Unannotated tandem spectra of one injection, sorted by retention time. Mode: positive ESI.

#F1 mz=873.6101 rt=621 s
81.0313 , 16; 87.0448 , 15; 99.0815 , 29; 115.0767 , 15
117.0921 , 75; 157.1053 , 56; 157.1245 , 34; 175.1351 , 55
186.1268 , 43; 197.1178 , 11; 215.1460 , 33; 233.1793 , 52
244.1673 , 19; 273.1899 , 14; 313.2019 , 18; 331.2165 , 25
389.2542 , 50; 390.2585 , 14; 445.2797 , 14; 447.2946 , 73
505.3386 , 82; 506.3413 , 21; 563.3837 , 56; 564.3839 , 20
621.4199 , 94; 622.4269 , 39; 679.4621 , 79; 680.4710 , 33
735.4921 , 17; 737.5085 , 63; 738.5144 , 29; 795.5496 , 51
796.5516 , 19; 853.5897 , 43; 871.1348 , 15; 873.6100 , 999

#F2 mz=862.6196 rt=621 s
87.0441 , 112; 99.0801 , 242; 115.0761 , 237; 117.0922 , 999
137.1082 , 148; 157.1074 , 343; 157.1239 , 423; 166.1307 , 116
175.1347 , 800; 186.1264 , 270; 215.1517 , 160; 233.1758 , 371
291.2231 , 185; 313.2001 , 136; 349.2630 , 113; 371.2441 , 140
389.2563 , 354; 390.2588 , 145; 447.2989 , 539; 448.3008 , 183
505.3393 , 535; 506.3435 , 105; 563.3814 , 284; 564.3823 , 179
619.4094 , 158; 621.4228 , 468; 622.4257 , 143; 679.4617 , 433
680.4679 , 202; 737.5070 , 302; 738.5111 , 163; 795.5519 , 273
853.5956 , 170; 859.0903 , 155; 859.5862 , 175; 860.0795 , 140

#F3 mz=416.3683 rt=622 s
107.0499 , 13; 122.0735 , 27; 123.0808 , 32; 135.0807 , 13
137.0613 , 11; 138.0684 , 11; 150.0691 , 238; 151.0770 , 999
152.0820 , 144; 153.0863 , 12; 163.0769 , 15; 163.1140 , 13
164.0848 , 24; 177.0928 , 42; 191.1089 , 200; 192.1125 , 26
205.1255 , 17; 416.3685 , 266

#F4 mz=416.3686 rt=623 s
107.0494 , 11; 122.0737 , 27; 123.0809 , 33; 135.0814 , 12
150.0693 , 223; 151.0770 , 999; 152.0824 , 144; 163.0771 , 17
163.1134 , 11; 164.0847 , 31; 177.0927 , 39; 191.1087 , 178
192.1126 , 18; 205.1247 , 21; 416.3688 , 231

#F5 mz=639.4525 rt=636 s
85.0995 , 64; 121.1022 , 83; 135.1176 , 55; 165.0926 , 63
174.9905 , 52; 189.0099 , 52; 199.0249 , 47; 203.0204 , 84
215.0364 , 51; 215.0593 , 59; 250.2556 , 171; 252.2712 , 114
264.2710 , 999; 265.2720 , 116; 267.0850 , 49; 271.0864 , 92
279.2339 , 148; 282.2831 , 140; 289.0971 , 80; 293.1797 , 50
299.1180 , 85; 327.2368 , 50; 337.1706 , 69; 339.1861 , 206
339.2901 , 76; 341.1825 , 76; 357.1972 , 109; 359.2213 , 213
373.1897 , 85; 391.1977 , 56; 618.6229 , 117; 636.4660 , 63
636.5252 , 187; 637.4244 , 52; 637.5334 , 263; 639.4601 , 65

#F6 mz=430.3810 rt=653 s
109.1017 , 49; 135.0824 , 22; 136.0914 , 32; 137.0948 , 71
149.0965 , 108; 159.1194 , 25; 163.0779 , 25; 163.1138 , 79
164.0846 , 120; 165.0931 , 999; 166.0950 , 144; 175.1141 , 68
177.0931 , 157; 190.0994 , 22; 191.1082 , 100; 192.1129 , 30
201.1297 , 49; 205.1235 , 160; 206.1285 , 29; 215.1429 , 21
219.1358 , 55; 233.1514 , 39; 234.1629 , 21; 303.2294 , 20
317.2519 , 25; 430.3840 , 181

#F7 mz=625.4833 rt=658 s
317.2100 , 10; 331.9539 , 11; 345.2423 , 41; 346.2459 , 14
351.9632 , 13; 393.9729 , 19; 413.9769 , 14; 415.9749 , 13
455.9915 , 18; 475.9947 , 24; 477.9913 , 45; 540.0077 , 107
541.0098 , 16; 558.0204 , 46; 622.0316 , 999; 623.0344 , 254
625.4847 , 70

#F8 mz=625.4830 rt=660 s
317.2115 , 34; 331.9555 , 14; 345.2411 , 28; 351.9608 , 12
393.9747 , 27; 413.9797 , 17; 415.9762 , 19; 455.9895 , 24
475.9966 , 24; 477.9913 , 42; 540.0081 , 108; 541.0120 , 21
558.0198 , 42; 622.0320 , 999; 623.0339 , 217; 625.4835 , 38

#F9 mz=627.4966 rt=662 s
87.0431 , 19; 99.0787 , 26; 108.0853 , 24; 117.0925 , 72
175.1328 , 38; 233.1770 , 27; 255.2355 , 19; 307.2697 , 43
315.1623 , 22; 317.2115 , 527; 318.2150 , 88; 319.1979 , 16
319.2286 , 17; 345.2429 , 154; 346.2440 , 28; 347.2608 , 114
348.2646 , 29; 480.0092 , 16; 624.0358 , 192; 625.0326 , 35
625.4855 , 180; 627.5008 , 999

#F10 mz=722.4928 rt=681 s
439.2049 , 123; 440.2132 , 41; 495.2679 , 622; 496.2732 , 192
497.2780 , 45; 551.2380 , 36; 551.3300 , 959; 552.3351 , 350
553.3344 , 49; 607.3948 , 999; 608.3994 , 484; 609.3965 , 96
663.4567 , 665; 664.4587 , 365; 665.4644 , 91; 685.4385 , 183
686.4449 , 51

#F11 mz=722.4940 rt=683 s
383.1480 , 20; 439.2015 , 78; 440.2141 , 19; 495.2686 , 648
496.2708 , 250; 497.2766 , 45; 551.2631 , 47; 551.3312 , 971
552.3334 , 309; 553.3359 , 65; 607.3223 , 49; 607.3935 , 999
608.3955 , 449; 609.4003 , 76; 663.4557 , 892; 664.4608 , 394
665.4626 , 49; 685.4357 , 239; 686.4418 , 74

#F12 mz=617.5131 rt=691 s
81.0690 , 21; 95.0851 , 24; 107.0871 , 18; 109.1007 , 24
121.0984 , 28; 135.1167 , 48; 149.1330 , 16; 177.1635 , 18
189.0045 , 25; 191.1802 , 21; 195.1365 , 21; 199.0289 , 18
207.1333 , 16; 221.1547 , 17; 235.1696 , 38; 247.2406 , 20
249.1888 , 39; 277.2165 , 18; 283.2661 , 24; 289.9424 , 16
297.2678 , 17; 315.2639 , 17; 333.2804 , 76; 334.2873 , 17
337.1698 , 66; 339.2924 , 26; 393.9733 , 27; 413.9795 , 34
415.9723 , 22; 455.9883 , 41; 475.9935 , 53; 477.9891 , 84
540.0068 , 190; 558.0177 , 73; 615.4950 , 17; 617.5139 , 999

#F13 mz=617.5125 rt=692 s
81.0724 , 18; 95.0859 , 22; 97.1025 , 20; 123.1165 , 18
135.1167 , 31; 149.1333 , 19; 153.0194 , 13; 174.9917 , 13
177.1658 , 18; 189.0097 , 13; 191.1806 , 19; 203.0227 , 14
235.1696 , 16; 239.0562 , 13; 263.2034 , 17; 283.2662 , 32
289.9457 , 12; 291.9411 , 16; 311.9430 , 12; 313.2696 , 14
333.2811 , 90; 334.2851 , 29; 335.1663 , 16; 337.1683 , 39
349.9648 , 13; 353.1776 , 21; 393.9696 , 23; 413.9807 , 26
415.9770 , 32; 455.9868 , 33; 475.9968 , 42; 477.9906 , 79
540.0078 , 183; 558.0142 , 46; 615.4850 , 23; 617.5133 , 999

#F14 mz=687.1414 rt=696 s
81.0328 , 29; 117.0916 , 84; 157.1031 , 48; 157.1240 , 31
175.0722 , 29; 175.1354 , 54; 186.1259 , 34; 203.0929 , 28
232.1162 , 28; 233.1771 , 35; 247.0483 , 29; 309.2810 , 27
313.2046 , 36; 351.2322 , 29; 371.2499 , 42; 380.2448 , 48
389.2480 , 45; 390.2551 , 34; 400.2659 , 37; 409.2717 , 91
438.2897 , 95; 438.7903 , 41; 447.2921 , 51; 467.3175 , 46
467.8138 , 29; 496.3277 , 35; 496.8400 , 27; 505.3412 , 76
525.3533 , 35; 525.8503 , 27; 563.3770 , 71; 564.3823 , 40
621.4181 , 69; 679.4745 , 50; 685.4413 , 56; 687.1404 , 999

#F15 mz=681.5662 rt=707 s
157.1068 , 53; 243.0987 , 36; 337.1053 , 455; 338.1082 , 85
339.2897 , 29; 365.1373 , 834; 366.1406 , 193; 367.1458 , 29
380.2458 , 59; 380.7562 , 28; 389.2535 , 38; 400.2624 , 32
409.2691 , 71; 438.2893 , 68; 447.2953 , 81; 467.3052 , 47
467.8114 , 29; 496.3396 , 43; 503.3228 , 30; 505.3350 , 37
563.3746 , 55; 621.4182 , 31; 679.3738 , 32; 679.4611 , 54
679.5506 , 34; 681.5640 , 999

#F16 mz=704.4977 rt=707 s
133.1047 , 43; 157.1041 , 84; 186.1242 , 62; 283.2631 , 50
309.2803 , 355; 310.2805 , 58; 342.2146 , 46; 365.1368 , 999
366.1400 , 162; 380.2450 , 57; 389.2513 , 80; 409.2722 , 123
438.2911 , 80; 445.2892 , 50; 447.2924 , 62; 468.3171 , 57
505.3394 , 64; 525.3506 , 69; 525.8635 , 48; 554.8857 , 46
563.3760 , 60; 621.4184 , 82; 622.4227 , 47; 679.4566 , 101

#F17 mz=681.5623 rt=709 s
117.0919 , 47; 284.2648 , 29; 331.2223 , 29; 337.1071 , 372
338.1090 , 134; 365.1379 , 642; 366.1407 , 175; 380.7496 , 26
409.2644 , 39; 438.2856 , 28; 447.3000 , 47; 467.3082 , 40
467.7988 , 29; 496.3344 , 27; 554.3763 , 29; 561.3663 , 27
621.4340 , 31; 679.4514 , 35; 679.5468 , 38; 681.5659 , 999

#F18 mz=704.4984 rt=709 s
115.0769 , 56; 117.0924 , 113; 174.0730 , 53; 175.1317 , 123
233.1715 , 66; 244.1652 , 49; 309.2788 , 482; 310.2852 , 134
351.7238 , 64; 365.1361 , 999; 366.1433 , 122; 371.2465 , 61
380.2452 , 47; 380.7447 , 72; 389.2484 , 121; 409.2661 , 67
409.7670 , 97; 438.2901 , 63; 438.7909 , 49; 447.2934 , 181
467.3087 , 105; 467.8036 , 53; 496.3342 , 77; 496.8347 , 50
505.3350 , 131; 525.3511 , 64; 525.8574 , 59; 554.3739 , 66
554.8722 , 98; 563.3839 , 119; 621.4280 , 67; 679.4641 , 106
680.4684 , 49

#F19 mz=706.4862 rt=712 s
157.1240 , 30; 175.1312 , 28; 215.1465 , 30; 309.2782 , 116
310.2850 , 48; 313.1988 , 30; 351.7304 , 30; 365.1361 , 348
366.1404 , 62; 380.2440 , 48; 380.7455 , 31; 389.2534 , 56
409.2645 , 82; 409.7622 , 27; 438.2850 , 91; 447.2923 , 70
467.3084 , 67; 467.8179 , 31; 496.3280 , 70; 496.8300 , 44
503.3250 , 28; 505.3345 , 49; 525.3468 , 39; 554.8672 , 36
563.3827 , 36; 583.3920 , 47; 621.4153 , 45; 622.4294 , 32
679.4509 , 46; 706.4860 , 999

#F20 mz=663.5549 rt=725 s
219.1758 , 10; 283.2666 , 14; 284.2697 , 11; 309.2785 , 14
310.2804 , 13; 337.1707 , 17; 339.1845 , 34; 340.1809 , 15
341.1789 , 23; 342.1835 , 14; 357.1940 , 22; 359.1869 , 11
383.1420 , 8; 439.2036 , 25; 495.2698 , 33; 551.3265 , 29
552.3323 , 12; 607.3909 , 17; 661.4644 , 12; 661.5424 , 45
663.5533 , 999

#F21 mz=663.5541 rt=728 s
219.1746 , 26; 327.2336 , 20; 339.1759 , 18; 357.1916 , 12
365.2668 , 33; 439.2095 , 16; 495.2628 , 26; 552.3165 , 13
609.4980 , 21; 661.4691 , 13; 661.5372 , 88; 663.5529 , 999

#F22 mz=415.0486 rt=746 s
105.0337 , 418; 106.0354 , 35; 149.0602 , 999; 150.0653 , 102
150.9831 , 94; 151.9883 , 32; 168.9959 , 66; 177.0012 , 60
194.9731 , 44; 195.0093 , 87; 196.0150 , 34; 212.9852 , 110
220.9879 , 56; 226.8959 , 30; 230.9964 , 35; 238.9998 , 201
240.0073 , 35; 266.9158 , 31; 267.0056 , 42; 283.0283 , 213
415.0476 , 35

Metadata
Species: Homo sapiens
Mass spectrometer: maXis
Study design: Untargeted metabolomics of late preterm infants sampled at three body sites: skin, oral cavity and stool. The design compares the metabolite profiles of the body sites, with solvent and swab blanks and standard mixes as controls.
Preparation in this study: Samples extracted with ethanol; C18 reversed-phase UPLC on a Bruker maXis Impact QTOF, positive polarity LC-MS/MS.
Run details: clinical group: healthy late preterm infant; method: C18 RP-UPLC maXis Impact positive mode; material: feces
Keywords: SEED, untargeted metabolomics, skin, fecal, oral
